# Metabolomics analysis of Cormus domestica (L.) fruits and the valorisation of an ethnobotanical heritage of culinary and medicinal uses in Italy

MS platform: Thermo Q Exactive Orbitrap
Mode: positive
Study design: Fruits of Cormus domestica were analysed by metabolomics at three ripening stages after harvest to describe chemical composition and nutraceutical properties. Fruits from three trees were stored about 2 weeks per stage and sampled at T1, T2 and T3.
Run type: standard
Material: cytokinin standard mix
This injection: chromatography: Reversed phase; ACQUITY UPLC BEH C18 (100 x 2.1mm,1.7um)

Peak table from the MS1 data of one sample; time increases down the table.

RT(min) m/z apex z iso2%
12.22 758.2210 1.3e6 1 54
12.22 786.2518 5.7e5 - -
12.22 763.1767 4.8e5 - -
12.22 101.0595 3.5e5 - -
12.22 271.1513 2.9e5 - -
12.23 415.2721 6.2e5 - -
12.23 295.1513 3.4e5 - -
12.23 311.1824 3.2e5 - -
12.23 284.9096 2.9e5 - -
12.23 302.2451 4.0e5 - -
12.23 123.0501 3.0e5 - -
12.24 153.0700 3.8e5 - -
12.24 161.9856 3.6e5 - -
12.24 240.9024 3.3e5 - -
12.24 283.1512 3.1e5 - -
12.24 136.9693 3.0e5 - -
12.24 379.2449 2.7e5 - -
12.24 569.4529 8.2e5 1 -
12.25 142.0836 3.8e5 - -
12.25 283.2629 3.3e5 - -
12.26 86.0962 9.8e5 - -
12.26 107.9666 3.3e5 - -
12.26 203.0524 6.6e5 - -
12.26 452.8582 3.6e5 - -
12.26 227.9693 3.5e5 - -
12.26 149.9717 3.4e5 - -
12.26 155.0675 3.2e5 - -
12.27 158.0865 3.6e5 - -
12.27 204.9689 3.2e5 - -
12.27 148.9740 3.0e5 - -
12.27 171.0737 4.5e5 - -
12.27 241.1043 3.7e5 - -
12.27 125.0958 3.3e5 - -
12.27 101.0031 2.8e5 - -
12.28 501.3754 2.7e5 - -
12.28 882.7587 5.4e5 - -
12.28 172.0940 3.4e5 - -
12.28 287.1323 3.3e5 - -
12.28 173.0359 3.0e5 - -
12.28 592.4563 2.7e5 - -
12.29 815.7090 8.1e5 - -
12.29 305.1569 7.6e5 - -
12.29 372.3184 3.4e5 - -
12.29 74.0972 3.3e5 - -
12.29 90.0912 3.1e5 - -
12.29 340.9315 6.3e5 - -
12.29 84.0806 5.9e5 - -
12.29 104.0704 3.8e5 - -
12.29 440.8687 3.6e5 - -
12.29 158.0962 3.3e5 - -
12.30 243.2871 4.1e5 - -
12.30 838.8370 3.9e5 - -
12.30 207.0014 3.2e5 - -
12.30 121.9825 3.1e5 - -
12.31 265.1793 4.2e5 - -
12.31 100.0755 3.5e5 - -
12.31 442.8452 3.0e5 - -
12.31 123.0915 2.8e5 - -
12.31 103.1309 1.4e6 - -
12.31 255.1489 3.7e5 - -
12.32 289.1773 3.0e5 - -
12.32 193.1309 3.0e5 - -
12.32 369.2971 3.5e5 - -
12.32 104.1068 3.3e5 - -
12.33 259.0937 6.0e5 - -
12.33 770.8499 5.9e5 - -
12.33 495.3803 5.7e5 - -
12.33 302.2451 5.1e5 - -
12.33 205.0860 4.0e5 - -
12.33 127.0727 3.5e5 - -
12.33 173.0208 2.9e5 - -
12.33 136.9693 2.8e5 - -
12.34 149.0200 3.1e5 - -
12.34 152.0083 3.0e5 - -
12.34 395.2762 2.8e5 - -
12.35 149.0230 1.7e6 - -
12.35 419.3147 4.4e5 - -
12.35 284.2946 3.9e5 - -
12.35 494.5651 3.6e5 - -
12.35 379.2448 3.3e5 - -
12.35 869.6980 3.3e5 - -
12.35 413.3013 2.7e5 - -
12.35 155.1067 3.7e5 - -
12.35 909.7792 3.0e5 - -
12.35 262.9158 2.8e5 - -
12.36 159.9670 3.4e5 - -
12.36 566.8880 1.4e6 - -
12.36 702.8627 7.2e5 - -
12.36 816.7122 4.4e5 - -
12.36 381.2606 4.0e5 - -
12.36 87.0829 3.8e5 - -
12.36 172.0941 3.1e5 - -
12.37 176.9224 7.5e5 - -
12.37 855.7360 5.7e5 - -
12.37 223.0935 6.4e5 - -
12.37 365.1052 3.1e5 - -
12.38 217.1043 1.9e6 - -
12.38 853.7243 1.6e6 - -
12.38 162.9914 1.3e6 - -
12.38 83.0102 4.5e5 - -
